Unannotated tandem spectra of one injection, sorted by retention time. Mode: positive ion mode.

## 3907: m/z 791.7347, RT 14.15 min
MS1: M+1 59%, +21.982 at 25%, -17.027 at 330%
{"peaks": [[111.0916,999]]}

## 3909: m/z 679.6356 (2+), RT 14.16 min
{"peaks": [[53.2368,114],[74.4536,139],[79.3787,130],[100.1121,682],[214.6605,159],[274.3805,156],[291.5568,175],[364.3561,285],[379.3660,223],[381.3824,999],[397.3778,420],[554.1382,166],[643.6121,300],[661.6255,304]]}

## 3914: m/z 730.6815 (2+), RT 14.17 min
{"peaks": [[105.0698,457],[117.0697,125],[122.0963,88],[131.0856,195],[145.1011,58],[215.1798,38],[355.2981,92],[384.3258,680],[385.3294,149],[386.3413,999],[401.3519,305],[402.3544,76],[403.3676,227],[412.3565,80],[413.3631,141],[429.3833,59],[430.3868,74],[667.6087,62]]}

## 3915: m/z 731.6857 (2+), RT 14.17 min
{"peaks": [[105.0698,798],[106.0732,190],[117.0697,151],[122.0962,106],[356.2998,143],[384.3256,479],[385.3288,698],[386.3409,859],[387.3449,999],[401.3512,212],[402.3554,285],[403.3654,246],[403.6662,94],[404.3714,164],[413.3606,140],[414.3600,103],[668.6195,131],[682.7091,92]]}

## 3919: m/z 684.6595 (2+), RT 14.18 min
{"peaks": [[100.1119,711],[101.1152,256],[105.0697,262],[117.0698,146],[117.1386,141],[131.0853,254],[355.2957,128],[356.3010,126],[366.3628,205],[367.3666,122],[381.3826,268],[382.3859,786],[383.3893,876],[384.3268,415],[384.3922,427],[385.3291,689],[402.3556,213],[648.6385,999]]}

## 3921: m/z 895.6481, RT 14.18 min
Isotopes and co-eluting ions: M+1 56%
{"peaks": [[116.9679,370],[146.9647,39],[152.9892,46],[161.8079,38],[173.9045,38],[195.0359,999],[455.9485,40]]}

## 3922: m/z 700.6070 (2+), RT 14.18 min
{"peaks": [[77.4722,200],[80.7606,209],[91.9981,241],[103.2532,204],[105.0699,805],[115.5478,212],[117.0692,210],[122.0963,326],[131.0852,421],[159.4253,205],[194.7997,226],[359.0800,240],[382.3058,228],[383.3137,250],[384.3246,999],[385.3279,759],[401.3565,285],[514.1791,260]]}

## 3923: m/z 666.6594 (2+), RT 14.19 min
{"peaks": [[82.2801,203],[91.9978,397],[100.1118,999],[105.0698,506],[113.0500,195],[131.0853,268],[207.2785,233],[236.3935,226],[260.3166,209],[357.1807,226],[365.3582,241],[381.3835,701],[382.3860,652],[383.3998,451],[384.3269,354],[384.4009,547],[385.3280,583],[648.6457,618]]}

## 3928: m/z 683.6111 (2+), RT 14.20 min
{"peaks": [[83.0857,36],[100.1120,678],[101.1153,195],[105.0697,121],[117.0697,66],[117.1384,129],[131.0857,80],[355.2971,54],[364.3558,94],[365.3604,221],[366.3633,130],[381.3831,424],[382.3864,880],[383.3897,639],[384.3258,354],[401.3528,111],[645.6315,29],[647.6347,999]]}

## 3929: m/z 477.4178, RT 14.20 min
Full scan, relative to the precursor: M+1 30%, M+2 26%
{"peaks": [[83.0854,370],[91.9912,541],[97.1007,380],[177.0760,300],[218.9662,294],[319.2981,714],[336.3259,999],[354.3360,331],[359.4308,334]]}

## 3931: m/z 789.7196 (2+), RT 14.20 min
{"peaks": [[60.3194,133],[72.0809,949],[80.0917,166],[89.1073,999],[102.9167,140],[103.3725,160],[120.9660,120],[125.4935,140],[131.6317,142],[134.3229,123],[164.2777,131],[190.3533,198],[218.1530,134],[384.3233,283],[401.3541,265],[695.3411,176],[791.9840,194]]}

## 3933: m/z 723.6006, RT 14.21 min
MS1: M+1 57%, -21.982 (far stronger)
{"peaks": [[128.0549,13],[334.9976,14],[347.8715,14],[529.0795,16],[537.1725,18],[615.5422,17],[723.5999,999]]}

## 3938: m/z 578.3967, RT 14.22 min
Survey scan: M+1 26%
{"peaks": [[57.0700,71],[117.9608,80],[139.1374,68],[146.8172,74],[149.0961,276],[166.8898,70],[169.0152,78],[199.9707,88],[281.0478,78],[314.1255,104],[323.1029,499],[356.2007,76],[379.1665,999],[435.2289,740],[447.8637,92],[491.2925,303],[535.0285,86],[561.9132,82]]}

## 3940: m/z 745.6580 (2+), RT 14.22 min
{"peaks": [[91.9982,99],[105.0698,304],[117.0696,205],[122.0962,63],[131.0855,173],[187.1484,61],[309.2823,64],[355.2975,166],[367.3011,59],[382.3116,76],[384.3258,999],[385.3277,184],[400.3337,63],[401.3533,741],[402.3571,93],[664.5843,74],[665.5928,156],[669.1827,60]]}

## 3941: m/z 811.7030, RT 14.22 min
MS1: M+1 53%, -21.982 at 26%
{"peaks": [[111.0916,999]]}

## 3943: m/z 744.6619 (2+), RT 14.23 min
{"peaks": [[105.0696,656],[113.6193,92],[117.0702,110],[119.5468,84],[122.0965,127],[131.0852,211],[187.2455,133],[242.9589,86],[329.2985,86],[367.3003,102],[382.3091,326],[384.3255,999],[386.3410,145],[399.3367,288],[400.3210,245],[401.3531,544],[417.3470,412],[663.5838,183]]}

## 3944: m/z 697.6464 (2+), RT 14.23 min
{"peaks": [[60.9883,149],[86.8562,172],[96.4788,170],[100.1122,999],[102.9214,219],[122.7378,193],[137.9932,192],[179.1012,211],[266.4101,192],[379.3671,565],[381.3828,799],[397.3782,473],[620.6768,241],[643.6117,371],[661.6215,348]]}

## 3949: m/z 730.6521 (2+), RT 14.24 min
{"peaks": [[81.0698,37],[105.0697,424],[117.0696,97],[122.0963,61],[131.0853,127],[145.1011,65],[173.1319,41],[355.2995,90],[367.2965,48],[384.3255,626],[385.3281,130],[386.3410,999],[401.3523,317],[403.3680,207],[412.3560,64],[413.3611,125],[429.3832,39],[667.6095,94]]}

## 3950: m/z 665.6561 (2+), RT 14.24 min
{"peaks": [[59.0493,121],[100.1120,999],[105.0697,372],[117.0699,144],[117.1384,175],[131.0856,145],[145.1009,153],[215.1396,95],[241.6445,95],[355.2982,140],[364.3559,293],[366.3716,349],[381.3836,946],[383.3989,983],[384.3254,762],[401.3467,122],[590.8678,95],[647.6479,622]]}

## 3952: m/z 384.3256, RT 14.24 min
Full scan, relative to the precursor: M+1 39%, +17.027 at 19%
{"peaks": [[57.0698,999],[59.0492,791],[73.0281,682],[144.0161,804],[145.9961,666],[166.8398,775],[169.8002,691],[178.8565,758],[204.9963,768],[280.1605,696]]}

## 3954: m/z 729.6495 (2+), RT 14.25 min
{"peaks": [[88.9760,59],[97.1004,62],[97.7077,67],[105.0697,404],[117.0698,270],[131.0854,362],[145.1011,120],[157.1000,64],[159.1162,76],[173.1328,77],[201.1639,71],[355.2988,202],[384.3257,999],[385.3254,65],[401.3522,435],[412.3560,832],[429.3817,494],[693.6205,103]]}

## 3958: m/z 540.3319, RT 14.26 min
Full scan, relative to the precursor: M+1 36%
{"peaks": [[51.6915,819],[60.4261,799],[77.6609,798],[83.5679,742],[87.2442,758],[91.2404,877],[100.5751,787],[110.8291,800],[125.1862,862],[136.2580,886],[184.3857,797],[290.0072,998],[355.9327,999]]}

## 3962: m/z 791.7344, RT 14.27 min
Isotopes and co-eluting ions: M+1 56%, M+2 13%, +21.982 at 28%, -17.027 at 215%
{"peaks": [[111.0915,999],[187.8405,21],[272.9483,20],[344.3036,23],[495.9838,21],[611.2402,22],[645.6279,31],[679.8223,23]]}

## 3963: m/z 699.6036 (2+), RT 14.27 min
{"peaks": [[91.9977,93],[105.0697,743],[117.0697,145],[122.0963,241],[129.2056,91],[131.0851,169],[179.7404,88],[217.0520,94],[327.5516,101],[355.2986,127],[382.3073,486],[384.3255,999],[399.3347,324],[400.3204,170],[401.3517,375],[417.3471,251],[652.5580,105],[663.5728,164]]}

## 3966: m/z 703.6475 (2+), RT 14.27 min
{"peaks": [[105.0698,384],[106.0732,168],[117.0697,244],[118.0729,91],[122.0964,60],[131.0854,291],[132.0888,138],[145.1010,90],[355.2973,73],[356.3016,166],[357.3058,89],[384.3259,487],[385.3288,999],[386.3320,724],[401.3523,189],[402.3556,448],[403.3586,358],[667.6041,106]]}

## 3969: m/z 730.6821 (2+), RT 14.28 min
{"peaks": [[59.0491,30],[105.0697,418],[117.0698,74],[122.0960,47],[131.0854,125],[145.1012,42],[187.1476,29],[355.2990,99],[367.2995,33],[384.2766,30],[384.3257,574],[385.3278,65],[386.3410,999],[401.3516,271],[403.3681,234],[412.3552,33],[413.3604,40],[667.6083,69]]}

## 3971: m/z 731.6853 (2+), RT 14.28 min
{"peaks": [[59.0494,140],[105.0698,633],[106.0734,136],[122.0962,83],[131.0857,118],[356.3000,109],[384.3274,602],[385.3304,596],[386.3412,928],[387.3448,999],[401.3524,153],[402.3554,283],[403.3675,237],[404.3694,262],[411.8349,74],[517.2485,77],[668.6165,134],[763.5084,83]]}

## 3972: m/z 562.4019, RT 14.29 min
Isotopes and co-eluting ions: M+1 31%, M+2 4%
{"peaks": [[62.0135,26],[63.0661,24],[72.9662,26],[82.1061,30],[91.9920,43],[232.1522,30],[251.0473,80],[307.1092,343],[363.1715,999],[419.2346,425],[475.2949,164]]}

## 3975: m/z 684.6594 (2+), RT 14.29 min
{"peaks": [[100.1119,519],[101.1154,263],[105.0698,230],[117.1383,119],[131.0856,162],[355.2977,133],[365.3604,145],[366.3629,191],[381.3831,264],[382.3860,546],[383.3895,749],[384.3255,410],[384.3924,351],[385.3290,612],[401.3512,187],[402.3561,115],[646.6285,134],[648.6370,999]]}

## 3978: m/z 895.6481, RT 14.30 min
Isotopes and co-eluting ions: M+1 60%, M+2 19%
{"peaks": [[116.9680,364],[195.0360,999],[345.9146,48],[356.1213,54],[375.3252,46],[384.3232,87],[401.3556,52],[466.2239,52],[668.3372,64],[754.1218,62]]}

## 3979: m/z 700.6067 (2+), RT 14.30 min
{"peaks": [[57.0811,200],[77.3270,190],[77.5177,204],[89.4192,205],[105.0698,635],[124.1938,197],[131.0850,274],[133.8516,179],[189.6910,194],[382.1308,239],[383.3168,339],[384.3258,999],[385.3279,725],[400.3401,239],[402.3559,230],[417.3484,312],[578.3579,221],[697.4323,228]]}

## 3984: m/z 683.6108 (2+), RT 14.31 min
{"peaks": [[91.9977,31],[100.1120,659],[101.1153,208],[105.0699,101],[117.0698,56],[117.1385,129],[131.0849,84],[355.2974,73],[364.3572,99],[365.3598,182],[366.3634,135],[381.3838,469],[382.3866,963],[383.3898,716],[384.3256,395],[401.3517,105],[645.6258,36],[647.6348,999]]}

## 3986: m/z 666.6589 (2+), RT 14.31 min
{"peaks": [[96.5553,192],[100.1118,999],[105.0697,282],[117.1382,296],[131.0860,334],[134.2983,195],[169.5701,193],[169.5848,251],[238.3493,193],[381.3827,628],[382.3860,513],[383.3990,634],[384.3250,468],[384.4005,590],[385.3295,362],[436.8571,213],[488.4664,279],[648.6452,921]]}

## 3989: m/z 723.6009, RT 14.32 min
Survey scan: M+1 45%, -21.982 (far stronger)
{"peaks": [[59.0493,14],[80.9876,16],[357.2358,20],[554.9902,23],[723.5999,999]]}

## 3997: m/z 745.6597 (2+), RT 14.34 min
{"peaks": [[79.5326,74],[91.9915,123],[105.0698,293],[117.0699,189],[122.0970,165],[131.0855,239],[145.1009,132],[215.1789,73],[355.2988,142],[376.7379,79],[384.3253,999],[385.3278,308],[387.3452,92],[401.3552,618],[402.3561,134],[442.9344,71],[664.5853,153],[665.5971,212]]}

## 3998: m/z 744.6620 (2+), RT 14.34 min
{"peaks": [[91.9910,178],[105.0698,709],[117.0698,195],[122.0964,132],[131.0849,166],[143.0859,149],[145.1003,98],[355.2973,149],[382.3090,299],[384.3255,999],[386.2966,94],[386.3416,315],[399.3353,498],[400.3210,201],[401.3524,491],[417.3465,284],[663.5718,225],[681.5878,139]]}

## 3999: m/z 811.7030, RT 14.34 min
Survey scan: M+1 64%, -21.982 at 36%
{"peaks": [[74.9286,21],[111.0916,999],[401.4906,21],[444.1262,22],[612.2739,25],[809.0329,22]]}

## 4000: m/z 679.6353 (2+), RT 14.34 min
{"peaks": [[52.3492,161],[59.0493,233],[65.5818,131],[80.7854,148],[90.1312,171],[100.1117,999],[118.2615,153],[144.1811,152],[171.8454,163],[285.3976,152],[322.2730,229],[364.3564,254],[368.1622,237],[379.3683,307],[381.3831,713],[397.3770,566],[643.6081,306],[661.6208,396]]}

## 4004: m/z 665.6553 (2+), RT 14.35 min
{"peaks": [[59.0494,97],[83.0856,95],[95.0856,80],[100.1119,883],[105.0698,299],[117.0697,138],[117.1389,168],[131.0856,132],[191.7719,76],[364.3564,241],[366.3723,190],[381.3848,999],[383.3992,960],[384.3258,597],[399.9617,79],[401.3484,99],[636.5059,86],[647.6445,783]]}

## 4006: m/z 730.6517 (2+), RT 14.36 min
{"peaks": [[59.0493,38],[105.0698,439],[117.0698,88],[122.0964,51],[131.0854,119],[145.1008,44],[355.3000,83],[367.2988,39],[384.3260,585],[385.3278,43],[386.3410,999],[401.3523,278],[402.3572,31],[403.3684,262],[412.3571,49],[413.3588,49],[430.3856,46],[667.6158,85]]}

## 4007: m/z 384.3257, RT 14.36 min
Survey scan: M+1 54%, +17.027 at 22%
{"peaks": [[57.0701,483],[59.0492,798],[73.0284,809],[97.9063,350],[99.0648,406],[103.0750,999],[108.8565,502]]}

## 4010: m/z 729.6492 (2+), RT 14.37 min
{"peaks": [[105.0698,452],[117.0696,354],[131.0854,434],[139.9821,76],[145.1013,165],[155.0855,73],[244.4830,90],[275.4807,81],[336.8330,92],[355.3011,110],[383.3302,114],[384.3255,999],[401.3526,525],[412.3589,805],[429.3230,81],[429.3809,448],[693.6240,192],[718.4209,88]]}

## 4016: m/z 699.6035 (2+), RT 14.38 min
{"peaks": [[53.8203,99],[105.0699,786],[117.0700,199],[122.0962,358],[131.0855,270],[143.0854,122],[145.1008,190],[215.6003,118],[241.7483,99],[352.3583,127],[355.3000,158],[382.3100,664],[384.3267,999],[399.3356,361],[400.3203,179],[401.3523,426],[417.3462,327],[663.5819,180]]}

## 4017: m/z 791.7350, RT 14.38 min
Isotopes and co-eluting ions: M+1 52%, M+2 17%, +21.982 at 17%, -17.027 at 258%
{"peaks": [[111.0916,999],[149.0133,20],[151.9464,22],[181.1591,22],[243.2684,22],[272.8632,24],[281.2081,23]]}

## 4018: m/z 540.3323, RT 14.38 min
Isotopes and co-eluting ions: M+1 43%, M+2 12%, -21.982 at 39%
{"peaks": [[53.8196,751],[55.1655,815],[55.4333,685],[56.7108,899],[58.7874,777],[67.2929,863],[94.8251,999],[104.9803,851],[166.8593,904]]}

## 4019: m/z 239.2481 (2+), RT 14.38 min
{"peaks": [[53.7967,20],[54.5385,20],[62.3654,20],[85.0052,25],[89.0595,47],[104.4843,23],[157.1700,80],[200.9176,29],[215.4409,23],[239.2478,999],[245.7410,26]]}

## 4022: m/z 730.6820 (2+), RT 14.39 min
{"peaks": [[59.0493,28],[105.0698,431],[117.0698,112],[122.0964,69],[131.0854,137],[145.1012,39],[187.1481,34],[201.1629,30],[355.2986,72],[367.2997,31],[384.3260,610],[385.3270,68],[386.3410,999],[401.3524,303],[403.3673,241],[412.3546,42],[413.3590,55],[667.6201,88]]}

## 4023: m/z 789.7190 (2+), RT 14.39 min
{"peaks": [[72.0807,999],[89.1071,870],[91.9981,180],[109.2044,152],[358.2308,182],[384.3250,378],[704.1951,216]]}

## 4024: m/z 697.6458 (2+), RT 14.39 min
{"peaks": [[58.8869,222],[77.2900,233],[100.1120,997],[118.1415,223],[141.9268,251],[141.9666,251],[165.8800,237],[177.8233,227],[215.9446,259],[219.0588,224],[279.9074,223],[379.3671,453],[381.3837,999],[397.3783,379],[442.9689,229],[533.1702,252],[643.6100,424],[661.6190,416]]}

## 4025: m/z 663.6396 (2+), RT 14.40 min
{"peaks": [[50.3647,108],[57.9282,116],[59.1369,106],[68.1914,113],[100.1120,487],[103.2960,123],[115.9258,114],[124.8895,125],[148.8233,127],[175.1569,139],[222.0587,124],[265.6642,126],[362.2644,132],[364.3590,310],[381.3829,999],[467.5001,145],[495.2661,176],[645.6227,220]]}

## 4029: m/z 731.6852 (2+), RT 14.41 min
{"peaks": [[105.0698,611],[106.0734,107],[117.0696,150],[122.0960,146],[131.0856,132],[355.2999,69],[356.3036,113],[384.3256,323],[385.3289,651],[386.3407,757],[387.3434,999],[395.2115,68],[401.3514,178],[402.3560,324],[403.3665,185],[404.3702,251],[483.5989,65],[668.6140,135]]}

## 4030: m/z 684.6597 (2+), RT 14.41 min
{"peaks": [[100.1119,738],[101.1152,237],[105.0698,270],[117.0697,169],[117.1383,148],[131.0856,205],[365.3590,247],[366.3628,159],[367.3659,155],[381.3819,178],[382.3856,889],[383.3897,894],[384.3246,559],[384.3923,514],[385.3288,733],[401.3493,150],[402.3575,175],[648.6400,999]]}

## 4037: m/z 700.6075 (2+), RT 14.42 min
{"peaks": [[60.1806,172],[70.1692,175],[75.2519,175],[105.0694,900],[117.0694,188],[131.0851,340],[232.7045,203],[251.7988,205],[287.0390,196],[304.3417,198],[383.3134,324],[384.3273,999],[385.3281,511],[399.3334,236],[401.3547,300],[402.3557,281],[413.7809,221],[524.8715,227]]}

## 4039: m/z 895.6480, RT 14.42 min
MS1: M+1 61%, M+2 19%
{"peaks": [[100.8828,47],[116.9678,473],[195.0358,999],[206.2396,60],[384.3242,55],[642.1420,56],[686.9841,51],[696.5847,59],[720.1604,53],[841.9263,50],[878.2945,58]]}

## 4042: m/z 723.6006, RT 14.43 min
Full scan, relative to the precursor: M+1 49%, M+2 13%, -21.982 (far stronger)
{"peaks": [[59.0493,19],[82.8716,18],[103.0996,19],[224.1054,20],[394.7936,22],[404.2906,20],[584.4794,23],[723.6002,999]]}

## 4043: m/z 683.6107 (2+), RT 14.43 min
{"peaks": [[83.0853,47],[100.1119,643],[101.1153,208],[105.0696,103],[117.0697,72],[117.1385,124],[131.0856,75],[145.1009,39],[355.3004,57],[364.3571,107],[365.3605,223],[366.3630,168],[381.3836,444],[382.3865,940],[383.3897,656],[384.3257,354],[401.3514,115],[647.6346,999]]}

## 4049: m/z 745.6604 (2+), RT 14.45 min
{"peaks": [[64.7460,62],[65.7263,63],[105.0694,355],[117.0697,112],[131.0854,223],[141.7197,61],[174.4215,78],[355.2994,191],[384.3254,999],[385.3317,332],[400.3328,75],[401.3547,527],[402.3565,137],[418.3483,82],[664.5883,99],[665.5986,177],[682.5900,81],[698.1913,76]]}

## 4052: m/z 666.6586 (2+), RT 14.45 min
{"peaks": [[91.9968,198],[100.1121,999],[101.1158,295],[117.1386,315],[174.4751,200],[188.9897,213],[208.8611,206],[269.1847,194],[381.3832,357],[382.3889,860],[383.3979,452],[384.3268,259],[384.4021,907],[385.3273,390],[461.0314,258],[571.0602,221],[648.6547,931],[696.0154,244]]}

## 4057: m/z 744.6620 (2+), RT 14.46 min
{"peaks": [[105.0698,563],[117.0696,139],[122.0965,121],[131.0854,134],[145.1007,71],[174.3648,65],[215.3095,64],[353.1740,59],[355.2988,148],[382.3085,274],[384.3253,999],[386.3403,192],[399.3362,335],[400.3209,113],[401.3529,428],[417.3467,183],[663.5801,166],[681.5853,122]]}

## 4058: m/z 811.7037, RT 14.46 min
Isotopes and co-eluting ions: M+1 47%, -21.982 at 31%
{"peaks": [[70.0652,30],[111.0916,999],[269.7220,21],[613.7407,23]]}

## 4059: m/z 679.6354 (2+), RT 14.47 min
{"peaks": [[59.0493,190],[100.1122,717],[143.8848,191],[265.3883,175],[272.5027,161],[272.8779,142],[312.9767,155],[348.6435,151],[355.1744,167],[355.9896,158],[364.3577,215],[379.3669,538],[381.3844,999],[397.3766,388],[415.9131,154],[643.6133,519],[661.6255,273],[700.8535,170]]}

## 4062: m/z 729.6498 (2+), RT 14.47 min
{"peaks": [[105.0699,425],[117.0699,279],[122.0960,56],[131.0854,316],[143.0851,48],[145.1010,178],[171.1165,48],[173.1320,81],[187.1477,95],[201.1636,55],[355.2971,116],[367.3011,46],[383.3307,163],[384.3258,999],[401.3524,475],[412.3568,877],[429.3830,376],[693.6251,111]]}

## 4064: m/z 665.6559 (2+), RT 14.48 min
{"peaks": [[100.1119,969],[105.0699,279],[117.0695,127],[117.1383,180],[131.0853,184],[174.3474,91],[264.3662,77],[308.1917,83],[364.3577,202],[366.3715,282],[374.2178,76],[381.3826,999],[383.3985,985],[384.3253,432],[484.5423,89],[523.4267,76],[639.3608,72],[647.6421,639]]}

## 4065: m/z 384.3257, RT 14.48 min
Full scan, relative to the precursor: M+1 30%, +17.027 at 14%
{"peaks": [[59.0493,832],[73.0283,999],[103.0749,834],[183.9945,763],[351.3759,912]]}

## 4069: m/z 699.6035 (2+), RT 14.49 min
{"peaks": [[105.0697,663],[117.0697,250],[122.0962,209],[131.0853,209],[143.0859,103],[158.6949,89],[164.9555,88],[201.1632,89],[355.3005,98],[382.3096,454],[384.3253,999],[386.5611,88],[399.3370,417],[400.3196,231],[401.3521,604],[417.3465,313],[703.4776,92],[721.0653,114]]}

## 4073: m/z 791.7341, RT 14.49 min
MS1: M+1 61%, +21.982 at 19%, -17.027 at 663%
{"peaks": [[72.0811,31],[107.0360,28],[111.0915,999],[521.1382,29],[569.8539,26],[588.6143,27]]}

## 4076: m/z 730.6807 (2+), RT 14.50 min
{"peaks": [[105.0698,507],[117.0697,156],[122.0962,85],[131.0854,179],[145.1007,71],[187.1475,41],[355.3003,97],[384.3258,721],[385.3295,181],[386.3412,999],[401.3523,340],[402.3546,82],[403.3686,217],[412.3567,115],[413.3597,203],[429.3833,45],[430.3876,69],[667.6102,75]]}

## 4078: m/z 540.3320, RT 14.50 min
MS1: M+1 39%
{"peaks": [[61.9089,472],[64.0168,485],[91.9979,999],[112.8535,562],[139.8997,558],[156.1234,701],[243.0625,612],[403.8884,642]]}

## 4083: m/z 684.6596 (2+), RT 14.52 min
{"peaks": [[100.1120,657],[101.1152,199],[105.0698,244],[117.0697,178],[118.0733,127],[131.0857,220],[365.3593,155],[366.3616,196],[367.3676,111],[381.3836,202],[382.3866,817],[383.3893,759],[384.3259,488],[384.3908,421],[385.3286,583],[401.3527,156],[402.3552,329],[648.6396,999]]}

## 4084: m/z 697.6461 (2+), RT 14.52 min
{"peaks": [[52.8238,162],[88.2017,196],[100.1116,999],[106.4893,180],[107.2508,193],[117.1383,246],[219.4855,206],[252.5805,205],[316.8865,201],[351.6235,220],[379.3680,445],[381.3835,760],[397.3773,525],[443.8776,232],[485.5829,228],[584.1616,231],[643.6115,348],[661.6241,365]]}

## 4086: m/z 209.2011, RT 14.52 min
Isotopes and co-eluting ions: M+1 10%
{"peaks": [[127.1230,57],[149.0232,73],[173.9168,22],[173.9817,27],[180.2236,21],[209.2010,999]]}

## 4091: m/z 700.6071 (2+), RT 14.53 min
{"peaks": [[59.0493,236],[105.0697,999],[106.0729,189],[122.0967,253],[123.9500,184],[131.0857,320],[145.0999,260],[173.8239,190],[277.4904,195],[286.8574,227],[382.3092,271],[383.3122,285],[384.3247,728],[385.3271,741],[399.3403,176],[401.3548,222],[402.3540,277],[715.6108,194]]}

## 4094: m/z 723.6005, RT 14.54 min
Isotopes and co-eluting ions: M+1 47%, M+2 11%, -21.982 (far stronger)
{"peaks": [[59.0492,38],[354.0938,23],[451.5393,23],[723.6000,999]]}

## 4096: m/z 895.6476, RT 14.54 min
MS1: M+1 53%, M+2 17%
{"peaks": [[111.9712,58],[116.9681,409],[169.9753,57],[195.0359,999],[384.3255,82],[401.3542,60],[600.9783,60],[627.0568,61],[699.1814,60]]}

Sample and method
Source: Homo sapiens
MS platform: Thermo Q Exactive Orbitrap
Sample: material: lung cancer cells; treatment: 13C3 serine tracer; genotype: wild type; method: reversed phase C30, positive mode; time: 24 hours; strain: A549
Title: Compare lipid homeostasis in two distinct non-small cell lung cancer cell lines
